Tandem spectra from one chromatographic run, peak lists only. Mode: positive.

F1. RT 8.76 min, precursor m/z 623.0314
623.0319:100%;540.0049:96%;620.7062:43%;477.9892:37%;558.0166:32%;
455.9871:20%;393.9687:19%;475.9930:17%;415.9705:13%;413.9735:13%;
541.0091:11%;331.9522:9%;351.9583:9%;457.9835:6%;287.9500:5%;
289.9380:5%;329.9561:4%;291.9411:4%;373.9646:4%;395.9601:4%;
416.9630:4%;269.9322:4%

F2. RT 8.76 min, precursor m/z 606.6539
606.6521:100%;352.3910:9%;267.2679:9%;323.3287:6%;296.3327:5%;
604.6714:5%;282.3127:4%;284.3377:3%;590.6637:3%;270.3159:2%;
604.5148:2%;268.2727:2%;284.3188:2%;285.3434:2%;205.1971:2%;
590.5970:2%;97.0661:2%;167.1472:2%;298.3270:2%;341.4094:2%;
137.1337:2%;337.2586:2%;591.6880:2%;276.2594:1%;520.5811:1%;
197.0768:1%;296.1369:1%;282.2727:1%

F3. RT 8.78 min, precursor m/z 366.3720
284.2937:100%;184.0730:43%;285.2975:30%;208.2058:22%;366.3708:18%;
286.3016:5%;102.0893:3%;125.0030:3%;209.2069:2%;116.1084:2%;
194.2017:2%;189.0898:2%;165.1340:2%

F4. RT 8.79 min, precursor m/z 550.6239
550.6248:100%;296.3299:27%;267.2656:14%;284.3290:7%;534.5907:7%;
356.3881:6%;548.6129:5%;282.3125:3%;270.3139:3%;297.3309:3%;
242.2838:3%;300.3227:2%;268.2707:2%;298.3477:2%;493.9894:2%;
312.3589:2%;535.6115:2%;301.3514:2%;296.2864:1%;350.1992:1%;
288.1504:1%;268.3018:1%;109.1007:1%;364.1895:1%;217.1581:1%;
244.2702:1%;222.0848:1%;294.3102:1%

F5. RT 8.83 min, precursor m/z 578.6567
578.6531:100%;576.6477:10%;296.3264:7%;270.3152:6%;326.3766:6%;
352.3958:5%;300.3292:4%;324.3586:4%;239.0944:3%;225.0397:3%;
239.2345:3%;256.2991:3%;518.4255:3%;301.3292:3%;310.3469:3%;
575.4039:2%;575.4695:2%;268.3011:2%;226.0423:2%;563.6048:2%;
313.2263:2%;563.6442:2%;123.1209:2%;312.3685:2%;169.1017:2%;
411.1025:2%;97.1045:2%;576.3992:2%

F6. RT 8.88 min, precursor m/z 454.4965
300.3249:100%;301.3288:19%;452.5191:15%;282.3178:5%;283.3146:3%;
302.3316:2%

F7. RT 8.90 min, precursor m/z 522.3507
520.5807:100%;268.2981:50%;296.3302:41%;270.3166:33%;356.3853:27%;
328.3580:25%;352.3981:16%;239.2346:15%;507.5752:12%;363.1276:10%;
182.0496:9%;482.2784:9%;211.9630:8%;267.2620:8%;216.9296:8%;
297.3322:8%;367.2226:8%;291.1189:8%;441.8071:8%;298.3422:8%;
329.0266:8%;329.3647:7%;394.4466:7%;107.0892:7%;118.0873:7%;
193.0848:7%;212.2340:7%;266.2526:7%

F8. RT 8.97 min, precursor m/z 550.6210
550.6224:100%;296.3271:38%;267.2654:24%;300.3261:8%;356.3908:8%;
548.6081:7%;534.5993:5%;109.1003:4%;297.3345:3%;326.3651:3%;
268.2673:3%;284.3338:3%;357.3885:3%;211.2025:3%;270.3127:2%;
282.2779:2%;535.5899:2%;324.3596:2%;549.0929:2%;315.3036:2%;
255.0705:2%;496.0052:2%;298.3442:1%;338.3751:1%;242.2789:1%;
534.5220:1%;204.1561:1%;208.2128:1%

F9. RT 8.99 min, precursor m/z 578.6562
578.6559:100%;576.6420:11%;300.3227:8%;326.3781:6%;270.3179:5%;
562.6193:4%;296.3290:3%;310.3496:3%;267.2617:3%;295.3048:2%;
324.3622:2%;282.3115:2%;312.3616:2%;327.3742:2%;284.3329:2%;
324.2924:2%;299.3076:2%;167.0712:2%;282.2830:2%;282.2576:2%;
489.3859:2%;560.6164:1%;280.2837:1%;534.3216:1%;225.8772:1%;
437.1893:1%;575.4967:1%;239.2389:1%

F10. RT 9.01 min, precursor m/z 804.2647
355.0716:100%;146.9816:66%;299.0607:55%;541.1199:52%;359.0317:51%;
223.0619:37%;468.1070:37%;543.1185:31%;167.0554:31%;371.0995:31%;
467.1009:29%;184.0733:27%;356.0705:25%;542.1164:20%;625.5216:20%;
429.0870:20%;300.0587:20%;361.0274:19%;749.5094:18%;623.5029:17%;
281.0508:17%;603.5313:16%;285.0357:16%;469.1122:16%;239.0914:15%;
373.0788:14%;357.0609:13%;285.0085:12%

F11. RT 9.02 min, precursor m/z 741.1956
299.0607:100%;167.0548:51%;359.0277:49%;239.0942:32%;300.0605:24%;
225.0430:23%;415.0359:19%;184.0728:17%;344.9756:16%;360.0283:14%;
355.0701:13%;301.0589:12%;281.0505:12%;149.0450:10%;361.0267:10%;
285.0097:10%;416.0363:7%;341.0173:7%;168.0551:6%;240.0940:6%;
417.0335:6%;429.0920:5%;221.0839:5%;345.9740:5%;226.0422:5%;
282.0512:5%;356.0714:4%;357.0712:3%

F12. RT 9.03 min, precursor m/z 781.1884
781.1888:100%;184.0728:26%;146.9814:16%;355.0673:13%;357.0659:12%;
299.0616:12%;356.0681:10%;599.5032:9%;360.0291:7%;723.4932:7%;
285.0093:7%;300.0626:6%;359.0279:6%;577.5162:6%;301.0592:6%;
361.0246:6%;167.0551:5%;223.0620:5%;724.4986:4%;358.0678:3%;
225.0428:3%;224.0646:3%;225.0580:3%;373.0947:3%;362.0264:3%;
372.1009:3%;600.5013:3%;431.0887:3%

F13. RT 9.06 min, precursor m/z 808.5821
184.0734:100%;146.9815:75%;625.5155:30%;749.5071:30%;808.5868:24%;
207.9977:22%;750.5079:14%;626.5215:13%;603.5281:12%;185.0789:6%;
604.5349:6%;751.5167:6%;627.5301:6%;265.2549:6%;467.2556:5%;
164.9878:3%;624.5142:3%;605.5457:2%;135.1161:2%;468.2554:2%;
806.5850:2%;111.1152:2%;623.5150:2%;167.0567:2%;504.3471:2%;
747.5010:2%

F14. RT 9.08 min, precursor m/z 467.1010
467.1010:100%;464.5302:6%;169.0597:4%;225.0415:3%;282.3163:3%;
209.0297:3%;230.2500:3%;360.0186:3%;285.3235:3%;346.9938:3%;
287.8260:2%;361.0201:2%;214.2567:2%;123.0788:2%;344.9821:2%;
212.1024:2%;298.1146:2%;317.2411:2%

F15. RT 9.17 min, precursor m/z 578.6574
578.6566:100%;300.3246:10%;576.6444:7%;326.3763:5%;270.3161:5%;
562.6228:4%;324.3611:3%;323.3257:3%;327.3795:3%;326.3373:2%;
312.3531:2%;285.3409:2%;352.3930:2%;310.3092:2%;295.2903:2%;
268.3059:2%;296.3339:2%;301.3294:2%;113.1353:2%;563.6435:2%;
271.3211:1%;282.3102:1%;576.2905:1%;299.2995:1%;268.2753:1%;
310.3450:1%;576.3796:1%;282.2667:1%

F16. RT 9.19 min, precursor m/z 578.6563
578.6550:100%;300.3270:9%;576.6462:8%;270.3126:7%;326.3799:6%;
296.3302:6%;268.2974:5%;562.6270:4%;324.3520:4%;109.1007:3%;
352.3938:3%;256.2953:2%;282.2990:2%;326.3449:2%;323.3412:2%;
95.0847:2%;282.2784:2%;270.2766:2%;284.3270:2%;325.3652:2%;
267.2653:2%;257.3125:2%;239.2359:2%;328.3604:2%;301.3369:2%;
324.2847:2%;268.2662:2%;168.1738:1%

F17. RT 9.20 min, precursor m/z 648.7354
648.7349:100%;646.7297:13%;646.6786:5%;632.6916:4%;356.3856:3%;
593.6771:2%;340.3921:2%;566.4294:2%;536.3582:2%;306.0744:2%;
132.1001:2%;283.3227:2%;341.3958:2%;366.3718:2%;270.3097:2%

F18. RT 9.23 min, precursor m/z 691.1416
691.1371:100%;357.0670:10%;223.0624:9%;300.0594:7%;299.0644:7%;
225.0457:6%;301.0534:6%;356.0694:6%;355.0678:5%;224.0647:5%;
360.0255:4%;227.0426:3%;358.0678:3%;302.0512:3%;285.0058:2%;
361.0034:2%;286.0089:2%;432.0727:2%;373.0930:2%;226.0470:2%;
431.0902:2%;304.0204:2%;283.0436:1%;328.3582:1%;405.2323:1%;
689.4976:1%;537.2687:1%;278.2153:1%

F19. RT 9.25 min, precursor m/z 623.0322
540.0079:100%;623.0317:99%;620.7064:98%;477.9897:38%;558.0152:35%;
393.9691:30%;475.9920:23%;455.9864:22%;413.9760:16%;331.9544:14%;
415.9689:12%;541.0070:12%;351.9588:8%;289.9397:7%;309.9462:7%;
290.9280:7%;457.9814:7%;395.9669:7%;478.9834:6%;287.9431:6%;
411.9855:6%;300.3290:5%;353.9572:5%;291.9412:5%;333.9472:5%;
349.9634:5%;329.9607:4%;354.9380:4%

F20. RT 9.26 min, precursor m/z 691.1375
691.1432:100%;225.0615:15%;357.0613:12%;689.5008:11%;356.0663:11%;
223.0630:10%;300.0615:10%;301.0562:9%;373.0902:8%;299.0613:7%;
225.0425:7%;282.3137:5%;287.0021:5%;285.0004:5%;227.0453:5%;
359.0637:4%;309.2761:4%;355.0683:4%;405.2267:4%;374.0772:4%;
184.0740:4%;98.0963:4%;445.2105:4%;406.2330:4%;195.0959:3%;
149.0456:3%;228.0384:3%;688.7857:3%

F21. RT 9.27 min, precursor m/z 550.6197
550.6245:100%;296.3303:34%;267.2654:23%;356.3899:14%;548.6093:8%;
534.5938:5%;297.3329:4%;300.3238:3%;282.3181:3%;284.3375:2%;
270.3139:2%;268.2663:2%;326.3766:2%;298.3063:2%;338.3783:2%;
271.3241:2%;201.0721:2%;244.2883:1%;256.2675:1%;239.2392:1%;
133.1009:1%;137.1327:1%;254.2780:1%;268.3021:1%;285.3309:1%;
242.2476:1%;313.3810:1%;357.3946:1%

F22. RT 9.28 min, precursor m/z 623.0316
620.7057:100%;623.0309:83%;540.0072:82%;477.9910:38%;558.0168:31%;
475.9942:20%;455.9879:19%;393.9697:19%;415.9720:16%;413.9769:16%;
331.9527:14%;351.9568:12%;541.0075:9%;373.9613:6%;333.9509:6%;
559.0189:6%;269.9376:5%;289.9409:5%;478.9874:5%;457.9809:5%;
287.9450:5%;311.9498:5%;292.9234:5%;391.9716:5%;204.9736:4%;
329.9560:4%;395.9677:4%;267.9393:4%

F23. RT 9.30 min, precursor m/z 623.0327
620.7048:100%;540.0049:95%;623.0306:86%;477.9901:39%;558.0157:32%;
393.9720:24%;475.9955:22%;455.9863:21%;413.9783:19%;331.9507:15%;
351.9582:12%;415.9673:10%;541.0082:9%;289.9406:8%;457.9860:8%;
373.9626:7%;299.0581:6%;371.9702:5%;287.9497:5%;333.9440:5%;
559.0209:4%;269.9349:4%;416.9587:4%;602.0285:4%;353.9536:4%;
291.9368:3%;604.6340:3%;125.9893:3%

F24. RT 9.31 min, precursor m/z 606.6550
606.6550:100%;296.3319:12%;267.2653:6%;352.3888:6%;323.3305:4%;
328.3586:4%;299.0606:4%;590.6669:3%;284.3280:3%;356.3893:3%;
604.6388:3%;590.6249:2%;604.6824:2%;604.5511:2%;281.0532:2%;
324.3405:2%;354.3739:2%;167.0536:2%;309.3229:2%;310.3076:2%;
327.3378:2%;353.4047:2%;297.3365:2%;589.5923:1%;282.3137:1%;
359.0276:1%;603.4152:1%;200.2121:1%

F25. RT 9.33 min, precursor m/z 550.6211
550.6230:100%;296.3285:30%;267.2671:23%;356.3884:12%;284.3304:8%;
300.3254:7%;534.6007:6%;268.2683:4%;357.3885:3%;548.6198:3%;
282.3134:3%;298.3461:3%;297.3328:3%;239.2351:2%;109.0983:2%;
352.3938:2%;534.5459:2%;324.3669:2%;240.2630:2%;301.3359:2%;
548.5787:1%;256.3040:1%;242.2855:1%;226.1651:1%;211.1978:1%;
269.3062:1%;339.3720:1%;338.3712:1%

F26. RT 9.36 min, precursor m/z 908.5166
305.9813:100%;286.9928:32%;908.5125:26%;306.9791:20%;603.5338:8%;
284.0024:7%;287.9944:6%;307.9835:5%;304.9948:5%;303.9873:4%;
268.0019:4%;603.4991:4%;283.0179:4%;104.1046:3%;823.6159:3%;
289.9800:3%;906.5038:3%;200.0951:2%;782.5736:2%;772.5265:2%;
763.4756:2%;184.0739:2%;290.9912:2%;628.2347:2%;575.5026:2%

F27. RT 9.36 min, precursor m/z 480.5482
480.5500:100%;328.3518:8%;256.3028:5%;478.5374:5%;135.1138:2%;
312.3600:2%;338.3728:2%;253.0383:2%;167.9860:2%;284.3303:2%;
257.2981:2%;153.0979:2%;170.1916:2%;282.2968:2%;357.3984:2%;
172.2093:2%;409.2166:2%;243.2110:2%;244.2595:2%

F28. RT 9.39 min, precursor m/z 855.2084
855.2074:100%;355.0692:21%;357.0663:14%;299.0599:14%;356.0691:13%;
359.0279:10%;223.0630:8%;371.1006:8%;285.0094:7%;300.0633:7%;
360.0281:6%;361.0275:6%;301.0608:6%;358.0669:6%;373.0963:5%;
372.1006:5%;225.0429:5%;374.0866:4%;375.0764:4%;431.0847:4%;
167.0558:4%;429.0869:3%;286.0058:3%;224.0652:3%;430.0840:2%;
447.1156:2%;302.0619:2%;432.0883:2%

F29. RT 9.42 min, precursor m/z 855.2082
855.2081:100%;355.0692:21%;357.0668:14%;356.0705:11%;359.0271:9%;
299.0615:9%;223.0632:7%;361.0254:6%;285.0099:6%;301.0581:6%;
360.0313:6%;371.1025:6%;373.0968:6%;300.0611:6%;358.0668:5%;
430.0900:4%;286.0099:3%;431.0863:3%;225.0450:3%;374.0833:3%;
224.0665:3%;429.0850:3%;372.1026:3%;287.0060:2%;362.0281:2%;
375.0824:2%;167.0551:2%;445.1173:2%

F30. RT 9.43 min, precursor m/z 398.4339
310.3451:100%;328.3563:69%;312.3600:27%;311.3469:25%;329.3570:10%;
156.1787:10%;170.1888:10%;254.2862:10%;272.3011:9%;352.3918:8%;
282.3156:7%;240.2672:7%;316.9722:6%;330.3621:6%;338.3752:5%;
313.3612:5%;241.2753:4%;175.1107:4%;300.3227:4%;312.2941:4%;
237.0974:4%;340.3936:4%

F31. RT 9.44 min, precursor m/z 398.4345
310.3455:100%;328.3560:50%;311.3444:19%;329.3590:17%;338.3728:14%;
398.4395:13%;312.3571:11%;226.2555:8%;282.3139:6%;354.4131:5%;
296.3313:5%;342.3785:4%;161.0940:4%;254.2664:4%;255.1167:4%;
212.2293:4%;272.2866:4%;213.2477:3%;396.2822:3%

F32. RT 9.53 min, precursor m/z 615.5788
615.5790:100%;100.1132:3%;491.4435:3%;327.1240:3%;322.3470:3%;
613.3646:2%

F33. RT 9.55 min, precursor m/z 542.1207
542.1204:100%;539.6259:7%;538.6203:5%;301.0578:3%;300.0655:3%;
302.0630:2%;300.3264:1%;167.0540:1%;168.0574:1%;303.0584:1%;
169.0527:1%;346.9733:1%;347.9783:1%;299.0624:1%;241.0945:1%;
284.3226:1%

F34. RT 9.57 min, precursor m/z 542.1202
542.1210:100%;538.6190:46%;539.6224:46%;303.0625:10%;540.6125:8%;
302.0608:7%;301.3233:6%;257.2576:5%;300.3242:5%;300.0558:4%;
413.4895:4%;258.3121:4%;203.0668:4%;282.3301:4%;457.3593:4%;
537.6295:4%;284.3206:4%;239.0892:4%;514.4105:4%;284.2840:3%;
309.1610:3%;197.0362:3%;256.2637:3%;301.0552:3%;168.0551:3%;
348.9840:3%;499.2725:3%;151.0463:3%

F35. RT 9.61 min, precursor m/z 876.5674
808.5803:100%;146.9801:81%;625.5215:49%;809.5944:46%;749.5101:30%;
750.5062:26%;603.5304:23%;626.5227:15%;810.5933:13%;627.5366:13%;
164.9870:12%;810.5374:11%;811.5797:10%;123.0426:8%;751.5183:7%;
467.2578:7%;139.0677:7%;265.2506:7%;121.1049:7%;229.1102:6%;
314.9854:6%;460.3298:6%;297.0659:5%;371.0989:5%;225.0609:5%;
263.2341:5%;303.9556:5%;389.2494:5%

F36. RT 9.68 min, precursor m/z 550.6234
550.6237:100%;296.3314:34%;267.2657:18%;356.3887:13%;548.6024:8%;
297.3313:8%;534.5948:7%;284.3244:4%;270.3119:4%;300.3228:4%;
357.3832:3%;282.3154:3%;268.2741:3%;282.2835:3%;328.3519:2%;
242.2546:2%;254.2425:2%;296.1602:2%;547.6314:2%;211.1380:1%;
324.3624:1%;239.2343:1%;242.2829:1%;298.3396:1%;323.1613:1%;
310.3416:1%;495.5749:1%;272.2980:1%

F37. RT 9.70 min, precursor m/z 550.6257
550.6238:100%;296.3315:29%;267.2692:16%;356.3842:15%;284.3280:9%;
548.6103:9%;268.2664:6%;534.5962:5%;297.3321:4%;357.3816:4%;
300.3237:4%;298.3425:4%;270.3140:3%;338.3720:3%;312.3701:2%;
239.2350:2%;285.3331:2%;282.3104:2%;326.3828:2%;327.3748:1%;
282.2847:1%;240.2611:1%;184.2002:1%;242.2811:1%;341.3960:1%;
479.1839:1%;221.2296:1%;255.2847:1%

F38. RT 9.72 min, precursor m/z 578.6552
578.6562:100%;576.6396:9%;300.3253:9%;324.3640:6%;268.2965:4%;
326.3810:4%;296.3251:4%;562.6145:3%;239.2371:2%;270.3147:2%;
284.3260:2%;282.3130:2%;271.3335:2%;338.3707:2%;575.4022:2%;
295.3018:1%;325.2830:1%;113.1314:1%;312.3547:1%;224.2282:1%;
353.3863:1%;240.2320:1%;339.3651:1%;354.3623:1%;559.5424:1%;
563.6318:1%;299.3444:1%;575.3546:1%

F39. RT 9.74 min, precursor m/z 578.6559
578.6540:100%;300.3267:17%;296.3327:8%;324.3603:7%;576.6384:7%;
284.3342:4%;268.2983:4%;326.3751:4%;562.6334:4%;327.3912:3%;
353.3963:3%;328.3478:3%;282.3199:3%;272.2942:2%;294.3181:2%;
239.2351:2%;267.2680:2%;576.5804:2%;295.2987:2%;576.3881:2%;
576.4186:2%;352.3928:2%;270.3076:2%;312.3637:2%;132.9827:1%;
216.9170:1%;314.3420:1%;323.3358:1%

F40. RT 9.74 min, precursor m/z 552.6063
550.6220:100%;552.6047:70%;296.3285:48%;356.3896:25%;267.2689:16%;
297.3326:16%;534.5979:9%;357.3905:7%;268.2762:6%;284.3316:6%;
300.3263:5%;338.3741:4%;298.3386:4%;271.3381:3%;270.3120:3%;
282.3164:3%;301.3264:3%;296.2717:2%;324.3613:2%;285.3326:2%;
352.3491:2%;549.6071:2%

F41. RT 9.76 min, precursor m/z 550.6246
550.6250:100%;296.3296:41%;267.2654:16%;356.3887:14%;297.3337:7%;
193.0091:6%;300.3203:5%;548.6104:5%;284.3304:5%;357.3915:5%;
270.3145:5%;305.1347:4%;534.5978:4%;282.3164:3%;338.3705:3%;
301.3309:2%;242.2812:2%;268.2735:2%;298.3394:2%;306.1394:2%;
326.3787:2%;244.2577:2%;300.2810:2%;266.2664:1%;285.3306:1%;
240.2650:1%;211.1953:1%;298.3131:1%

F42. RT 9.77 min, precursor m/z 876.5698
808.5833:100%;146.9798:73%;625.5233:51%;809.5902:43%;749.5096:32%;
603.5394:17%;750.5117:15%;810.5952:14%;626.5225:12%;147.9852:10%;
603.4963:7%;294.9185:7%;750.4113:7%;808.7208:7%;530.2690:7%;
158.9652:7%;165.0471:7%;267.9968:6%;471.0733:6%;655.4561:6%;
737.5368:5%;467.2458:5%;873.6416:5%;305.2380:5%;873.6047:5%;
265.2573:5%;421.2191:5%;808.4775:5%

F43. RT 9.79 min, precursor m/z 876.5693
808.5816:100%;146.9807:93%;809.5903:69%;625.5206:56%;749.5018:52%;
750.5173:29%;603.5386:25%;626.5289:22%;810.5927:21%;751.5168:16%;
467.2520:15%;355.0675:11%;808.6625:11%;111.1161:9%;303.0275:8%;
204.0476:7%;265.2580:7%;142.1255:7%;806.5568:7%;175.1422:6%;
857.6000:6%;569.3898:6%;731.4548:6%;148.9891:6%;506.3476:6%;
101.0594:6%;775.5516:6%

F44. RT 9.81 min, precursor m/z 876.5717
808.5903:100%;146.9810:92%;749.5132:85%;809.5850:52%;625.5192:41%;
626.5193:28%;603.5303:24%;750.5113:20%;467.2560:16%;751.5211:12%;
810.5934:12%;147.9837:11%;810.5403:8%;625.3585:7%;604.5549:7%;
164.9948:7%;237.1123:7%;811.6053:6%;225.0318:6%;165.1514:6%;
235.1179:5%;624.4726:5%;363.1705:5%;873.6211:5%;215.1682:5%

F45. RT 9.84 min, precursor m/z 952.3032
541.1174:100%;542.1230:70%;543.1176:43%;433.0741:38%;615.1455:36%;
467.0986:34%;507.0963:26%;355.0669:26%;434.0832:23%;468.1048:22%;
599.4991:20%;184.0778:17%;359.0422:15%;146.9836:15%;429.0926:14%;
617.1344:13%;373.1036:13%;782.5686:12%;372.1004:11%;136.9996:11%;
544.1254:11%;371.0823:10%;435.0585:10%;616.1466:10%;469.0957:9%;
360.0413:8%;749.5209:8%;808.5878:7%

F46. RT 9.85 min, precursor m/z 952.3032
541.1182:100%;542.1207:35%;433.0765:32%;543.1208:21%;467.0967:18%;
507.0952:17%;434.0818:14%;616.1494:14%;371.1021:13%;429.0894:13%;
615.1365:13%;468.1004:13%;469.1004:12%;300.0544:11%;359.0551:11%;
617.1442:10%;782.5596:10%;435.0729:9%;299.0625:9%;360.0282:9%;
356.0708:8%;167.0564:7%;355.0796:7%;509.1004:7%;225.0489:7%;
211.0180:6%;808.5887:6%;508.0961:5%

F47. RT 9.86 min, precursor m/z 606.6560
606.6531:100%;352.3899:10%;267.2661:6%;323.3297:6%;296.3347:6%;
353.3916:4%;604.6716:4%;284.3333:4%;328.3557:3%;590.6480:3%;
282.3212:2%;604.6331:2%;338.3763:2%;354.3706:2%;301.3277:2%;
109.1016:1%;352.3517:1%;340.3931:1%;520.5550:1%;323.2941:1%;
329.3697:1%;294.2836:1%;356.3637:1%;142.1607:1%;282.2789:1%;
177.1629:1%;310.3398:1%;209.2238:1%

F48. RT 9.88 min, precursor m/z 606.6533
606.6566:100%;296.3298:7%;352.3926:6%;323.3336:4%;267.2684:4%;
282.3143:4%;604.6295:4%;590.6746:3%;604.6644:3%;284.3364:2%;
328.3520:2%;591.6570:1%;340.3995:1%;356.3906:1%;323.1305:1%;
265.2490:1%;339.3793:1%;326.3766:1%;350.3761:1%;163.1408:1%;
268.2879:1%;340.2989:1%;324.3231:1%;442.2520:1%;354.3810:1%;
282.2718:1%

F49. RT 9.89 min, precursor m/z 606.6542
606.6536:100%;267.2678:7%;323.3308:7%;352.3916:6%;284.3255:5%;
296.3308:5%;604.6459:2%;340.3966:2%;328.3567:2%;590.6583:2%;
356.3820:2%;282.3089:2%;338.3687:1%;353.3970:1%;298.3420:1%;
297.3327:1%;591.6646:1%;454.4960:1%;111.1184:1%;323.2632:1%;
268.3065:1%;588.6302:1%;604.5181:1%;176.1155:1%;604.4182:1%;
310.3249:1%;444.3829:1%;266.2742:1%

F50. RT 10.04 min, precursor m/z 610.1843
355.0699:100%;239.0937:71%;299.0612:59%;285.0096:47%;356.0697:36%;
167.0548:35%;608.6680:32%;418.9937:24%;357.0658:20%;240.0962:16%;
303.0189:16%;300.0622:14%;607.6562:13%;221.0834:13%;286.0114:13%;
415.0350:12%;344.9764:11%;373.0808:10%;419.9935:8%;225.0446:8%;
606.6594:8%;420.9921:8%;301.0631:8%;281.0504:7%;149.0452:7%;
266.9986:7%;287.0074:6%;241.0933:6%

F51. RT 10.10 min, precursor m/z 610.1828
608.6647:100%;355.0702:56%;239.0945:50%;607.6577:44%;285.0072:40%;
299.0594:39%;167.0556:28%;606.6542:25%;356.0681:18%;418.9946:18%;
296.3302:15%;300.0623:14%;303.0191:13%;357.0709:12%;221.0843:12%;
352.3929:11%;328.3559:11%;344.9746:11%;281.0493:9%;415.0333:8%;
225.0416:8%;373.0767:8%;240.0942:8%;301.0634:8%;400.9836:7%;
420.9938:7%;286.0112:7%;287.0038:7%

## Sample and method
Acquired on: maXis
Method: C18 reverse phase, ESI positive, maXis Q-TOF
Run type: blank
Data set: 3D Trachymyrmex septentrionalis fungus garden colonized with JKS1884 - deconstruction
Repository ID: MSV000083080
